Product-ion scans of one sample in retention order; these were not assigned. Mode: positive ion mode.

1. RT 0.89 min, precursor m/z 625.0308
393.9701, 2 | 455.9865, 2 | 475.9935, 3 | 477.9876, 4 | 540.0057, 12 | 558.0158, 4 | 622.0287, 100 | 623.0317, 19

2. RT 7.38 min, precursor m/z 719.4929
719.4911, 100

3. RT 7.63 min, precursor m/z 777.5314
777.5341, 100

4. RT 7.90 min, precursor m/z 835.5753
835.5784, 100

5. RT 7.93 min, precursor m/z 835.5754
835.5758, 100

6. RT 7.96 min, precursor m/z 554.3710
554.3687, 100

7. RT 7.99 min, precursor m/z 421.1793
120.9114, 3 | 134.9279, 4 | 136.9253, 3 | 144.9742, 3 | 146.9735, 6 | 152.9360, 3 | 163.9851, 6 | 164.9395, 5 | 164.9826, 19 | 178.9643, 4 | 180.9523, 4 | 181.9519, 27 | 182.9496, 100 | 183.9491, 17 | 184.9469, 32 | 199.9596, 4 | 200.9583, 8 | 202.9580, 3 | 313.2715, 9

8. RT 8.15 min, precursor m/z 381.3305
111.0368, 7 | 129.0464, 36 | 145.0409, 16 | 347.2864, 5 | 363.3143, 11 | 365.3008, 9 | 381.3281, 100

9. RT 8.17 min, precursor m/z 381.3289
111.0358, 11 | 127.0284, 10 | 129.0467, 30 | 145.0397, 13 | 146.0388, 9 | 363.3186, 18 | 364.3183, 6 | 381.3282, 100

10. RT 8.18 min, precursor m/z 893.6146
893.6168, 100

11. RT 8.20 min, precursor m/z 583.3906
558.0143, 5 | 583.3912, 100

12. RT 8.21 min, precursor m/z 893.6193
893.6196, 100

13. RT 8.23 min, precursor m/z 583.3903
558.0250, 7 | 580.8882, 3 | 583.3923, 100

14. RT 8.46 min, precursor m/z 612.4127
117.0875, 4 | 329.1723, 4 | 331.2086, 4 | 347.1810, 5 | 609.3393, 41 | 610.3452, 26 | 612.4107, 100

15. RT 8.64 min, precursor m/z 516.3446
341.2964, 4 | 516.3464, 100

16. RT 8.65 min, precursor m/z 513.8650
359.2500, 100

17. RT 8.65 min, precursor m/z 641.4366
283.2604, 10 | 641.4352, 100

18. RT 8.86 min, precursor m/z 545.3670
524.3495, 3 | 545.3658, 100

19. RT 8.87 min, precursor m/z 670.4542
283.2616, 3 | 670.4545, 100

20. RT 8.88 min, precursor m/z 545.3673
545.3670, 100

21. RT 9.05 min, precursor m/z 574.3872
571.4084, 5 | 572.0280, 4 | 574.3878, 100

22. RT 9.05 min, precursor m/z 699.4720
699.4762, 100

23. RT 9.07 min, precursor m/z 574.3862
157.1213, 3 | 571.4145, 4 | 574.3885, 100

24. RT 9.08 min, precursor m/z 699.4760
384.3208, 6 | 401.3499, 5 | 665.5950, 7 | 699.4773, 100

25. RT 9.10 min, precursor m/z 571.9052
157.1215, 100

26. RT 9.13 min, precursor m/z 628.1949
73.0483, 6 | 149.0463, 6 | 167.0538, 8 | 223.0625, 66 | 224.0651, 9 | 225.0417, 27 | 226.0405, 7 | 227.0338, 4 | 266.9983, 9 | 281.0488, 20 | 285.0093, 54 | 286.0086, 11 | 287.0128, 6 | 297.0822, 7 | 299.0582, 44 | 300.0603, 14 | 301.0589, 7 | 341.0162, 9 | 355.0696, 100 | 356.0696, 34 | 357.0688, 22 | 359.0280, 28 | 360.0328, 6 | 371.1043, 17 | 372.0988, 6 | 373.0837, 10 | 429.0919, 8 | 625.0289, 8

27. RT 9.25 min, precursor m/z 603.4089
600.6445, 13 | 601.6448, 7 | 603.4078, 100

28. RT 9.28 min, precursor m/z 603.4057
157.1214, 1 | 600.6437, 5 | 601.4943, 1 | 601.6525, 2 | 603.4080, 100

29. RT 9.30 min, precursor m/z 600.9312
598.6300, 100

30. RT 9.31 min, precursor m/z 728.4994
107.9678, 4 | 175.1308, 7 | 728.4984, 100

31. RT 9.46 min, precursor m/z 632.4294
99.0816, 2 | 157.1209, 3 | 611.4037, 2 | 632.4283, 100

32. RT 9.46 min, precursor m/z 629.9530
157.1161, 100

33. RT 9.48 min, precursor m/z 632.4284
80.9467, 1 | 611.4025, 1 | 611.9047, 1 | 632.4281, 100

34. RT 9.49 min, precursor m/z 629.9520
157.1207, 100 | 611.4074, 70

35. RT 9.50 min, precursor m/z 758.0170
117.0898, 5 | 175.1326, 4 | 758.0188, 100

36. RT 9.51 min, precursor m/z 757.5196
757.0068, 5 | 757.5184, 100 | 758.0196, 85

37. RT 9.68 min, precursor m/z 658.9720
157.1212, 100

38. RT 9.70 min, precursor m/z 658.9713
157.1246, 100

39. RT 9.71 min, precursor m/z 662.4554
157.1217, 9 | 662.4562, 100

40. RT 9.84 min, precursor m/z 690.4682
689.4689, 3 | 690.4706, 100

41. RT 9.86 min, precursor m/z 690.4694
690.4684, 100

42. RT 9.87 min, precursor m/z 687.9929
157.1226, 72 | 685.4487, 100

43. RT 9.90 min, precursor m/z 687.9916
157.1219, 100

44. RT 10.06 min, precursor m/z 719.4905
719.4920, 100

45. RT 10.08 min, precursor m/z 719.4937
157.1194, 3 | 719.4906, 100

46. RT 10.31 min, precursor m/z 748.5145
727.9887, 5 | 748.5098, 100

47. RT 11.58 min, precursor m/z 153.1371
96.0805, 11 | 125.1042, 5 | 153.1371, 100

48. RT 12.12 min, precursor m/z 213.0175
62.9299, 7 | 111.0359, 7 | 113.0149, 8 | 129.0464, 10 | 131.0275, 4 | 145.0391, 3 | 148.9746, 40 | 150.9736, 10 | 158.9708, 17 | 160.9679, 4 | 162.9908, 100 | 163.9941, 6 | 164.9897, 32 | 170.1892, 3 | 172.9864, 34 | 174.9850, 11 | 193.0038, 3 | 213.0154, 3

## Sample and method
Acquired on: impact
Study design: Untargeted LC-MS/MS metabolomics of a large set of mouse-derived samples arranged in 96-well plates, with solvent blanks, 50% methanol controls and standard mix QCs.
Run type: blank
Method: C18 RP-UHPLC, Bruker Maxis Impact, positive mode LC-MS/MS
